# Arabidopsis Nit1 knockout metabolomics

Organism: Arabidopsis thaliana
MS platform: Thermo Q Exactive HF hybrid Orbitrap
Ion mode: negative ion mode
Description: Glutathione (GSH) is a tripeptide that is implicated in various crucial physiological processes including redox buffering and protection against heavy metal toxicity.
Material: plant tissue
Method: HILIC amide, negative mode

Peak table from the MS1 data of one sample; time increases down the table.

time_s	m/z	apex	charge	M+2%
305	242.015	5.3e5	-	-
305	214.996	3.0e5	-	-
305	205.994	2.6e5	-	-
305	128.958	2.6e5	-	-
306	103.002	2.4e6	1	-
307	87.007	4.1e6	-	-
307	132.867	1.6e6	-	-
307	75.007	1.2e6	-	-
307	136.862	4.9e5	-	-
307	146.965	2.7e5	-	-
307	399.170	2.6e6	1	-
307	640.153	2.3e6	1	7
307	156.066	2.1e6	1	-
307	277.020	1.9e6	1	-
307	145.013	1.8e6	-	-
307	318.119	1.6e6	1	-
307	381.115	8.9e5	1	-
307	581.188	6.1e5	1	-
307	354.096	5.6e5	-	-
307	114.055	5.2e5	-	-
307	278.067	4.9e5	-	-
307	422.131	4.8e5	-	-
307	379.125	4.0e5	-	-
307	224.005	3.7e5	-	-
307	339.072	3.0e5	-	-
307	134.864	9.9e5	-	-
307	100.932	5.2e5	-	-
307	613.134	4.9e5	1	34
307	681.168	4.0e5	1	-
308	112.987	3.5e6	-	-
308	71.013	1.9e6	-	-
308	100.003	8.1e5	-	-
308	623.162	6.1e5	1	-
308	406.136	4.5e5	-	-
308	128.958	2.7e5	-	-
308	261.025	1.9e6	-	-
309	96.959	4.6e5	-	-
310	297.119	4.0e6	1	2
310	281.070	4.5e5	-	-
310	197.807	1.8e6	-	-
310	195.810	1.5e6	-	-
310	542.051	1.1e6	1	15
310	351.861	7.8e5	1	88
310	319.031	6.6e5	1	-
310	115.523	4.8e5	-	-
311	96.959	4.2e6	-	-
311	199.804	7.5e5	-	-
311	100.932	6.4e5	-	-
311	165.076	2.6e5	-	-
311	111.008	2.9e6	-	-
312	421.165	1.0e6	1	-
312	477.256	5.2e5	1	-
312	477.140	3.0e5	-	-
313	87.007	3.8e6	-	-
313	301.020	2.2e6	1	2
313	487.125	1.7e6	1	6
313	477.244	3.1e5	-	-
314	103.002	8.4e5	-	-
314	311.135	3.7e5	1	-
314	208.028	3.4e5	-	-
314	457.208	2.9e5	1	-
315	209.066	3.1e5	-	-
315	335.099	9.9e5	1	-
315	322.093	5.8e5	1	-
316	297.119	3.4e6	1	4
316	315.885	1.1e6	-	-
316	160.841	9.4e5	-	-
316	162.838	8.7e5	-	-
316	189.003	7.9e5	-	-
316	317.882	6.8e5	-	-
316	194.927	4.2e5	-	-
316	134.894	3.5e5	-	-
316	164.835	2.9e5	-	-
316	241.002	6.6e5	-	-
316	559.016	6.2e5	1	-
316	320.959	5.3e5	-	-
317	100.932	7.2e5	-	-
317	119.266	2.1e6	-	-
317	315.012	9.2e5	1	-
317	95.951	5.7e5	-	-
317	446.046	4.7e5	1	-
317	119.517	4.0e5	-	-
317	223.028	3.9e5	-	-
318	299.985	2.6e6	-	-
318	119.269	1.1e6	-	-
318	474.080	4.0e5	-	-
318	98.955	3.7e5	-	-
318	379.943	3.4e5	-	-
318	301.981	2.7e5	-	-
318	395.192	5.1e5	-	-
318	185.017	4.9e5	-	-
318	169.040	4.2e5	-	-
318	187.860	2.0e6	-	-
318	189.857	1.2e6	-	-
318	379.198	4.8e5	-	-
318	475.146	3.8e5	-	-
319	214.880	1.2e6	-	-
319	353.858	6.9e5	-	-
319	216.877	3.9e5	-	-
319	85.028	9.7e5	1	-
319	302.088	6.2e5	1	-
320	129.018	4.2e6	-	-
320	111.008	2.5e6	-	-
320	347.026	1.5e6	-	-
320	71.013	1.1e6	-	-
320	101.023	5.7e5	-	-
320	554.347	1.5e6	1	5
320	497.131	3.4e5	1	-
321	574.037	3.2e5	-	-
321	327.109	1.1e6	1	-
322	100.003	4.6e5	-	-
322	241.899	4.1e5	-	-
322	447.188	2.6e5	1	-
323	223.046	3.3e5	-	-
323	111.008	2.3e6	-	-
323	71.012	1.0e6	-	-
323	481.121	9.5e5	1	8
323	132.867	7.6e5	-	-
323	365.036	5.2e5	-	-
323	103.002	5.0e5	-	-
323	292.083	3.6e5	1	-
323	311.135	3.0e5	1	-
323	146.965	2.7e5	-	-
324	175.024	5.9e5	-	-
324	441.198	3.1e5	1	-
324	91.002	1.8e6	-	-
324	325.114	9.5e5	1	-
324	100.932	4.9e5	-	-
325	400.074	3.4e5	1	-
325	492.104	3.2e6	1	12
325	119.034	6.9e5	-	-
325	363.074	4.7e5	-	-
325	194.049	3.1e5	-	-
325	170.996	2.8e5	-	-
326	207.029	2.6e6	1	-
326	115.002	8.4e5	-	-
327	441.143	4.8e5	1	-
327	122.975	4.7e5	-	-
327	248.080	7.5e5	-	-
327	438.998	5.5e5	1	-
327	497.168	4.2e5	1	-
327	436.074	4.1e5	-	-
327	149.023	1.4e6	1	-
327	179.071	1.3e6	1	-
327	437.040	6.1e5	1	-
328	84.768	2.1e6	-	-
328	115.002	1.8e6	1	-
328	84.769	1.1e6	-	-
328	560.021	9.9e5	1	-
328	164.047	9.4e5	1	-
328	120.016	8.9e5	-	-
328	531.099	8.4e5	1	-
328	419.029	7.7e5	1	-
328	120.019	4.4e5	-	-
328	85.019	3.9e5	-	-
328	98.955	3.5e5	-	-
328	340.795	3.1e5	-	-
328	337.363	2.9e5	-	-
328	385.154	2.7e5	-	-
328	297.119	3.3e6	1	-
329	270.044	3.6e5	-	-
330	91.002	1.7e6	-	-
330	339.181	6.5e5	1	-
330	307.084	4.9e5	-	-
330	151.025	1.0e6	-	-
331	319.094	7.3e5	1	-
331	502.015	4.0e5	-	-
331	514.019	2.8e6	1	14
331	108.515	1.1e6	-	-
331	108.518	5.8e5	-	-
331	100.932	5.8e5	-	-
331	438.053	5.1e5	-	-
331	869.133	4.9e5	-	-
331	499.915	2.7e5	-	-
332	97.003	8.5e5	-	-
332	192.051	3.0e5	-	-
332	91.002	1.6e6	-	-
332	111.008	1.2e6	-	-
333	134.894	3.0e5	-	-
333	114.030	3.4e6	1	-
333	97.003	2.1e6	1	-
333	645.257	4.8e5	1	-
333	484.059	4.2e5	-	-
333	444.100	2.9e5	-	-
333	87.007	2.9e5	-	-
334	250.072	1.8e6	1	-
334	478.088	7.8e5	1	-
334	100.932	6.4e5	-	-
334	158.033	5.8e5	-	-
334	140.009	5.1e5	-	-
334	220.032	4.9e5	-	-
334	193.013	3.4e5	-	-
334	372.115	3.0e5	-	-
334	353.037	2.9e5	-	-
334	325.114	2.7e5	-	-
334	116.927	5.0e5	-	-
335	405.177	8.0e5	1	-
335	132.867	7.4e5	-	-
335	241.035	6.5e5	1	-
335	175.024	6.5e5	-	-
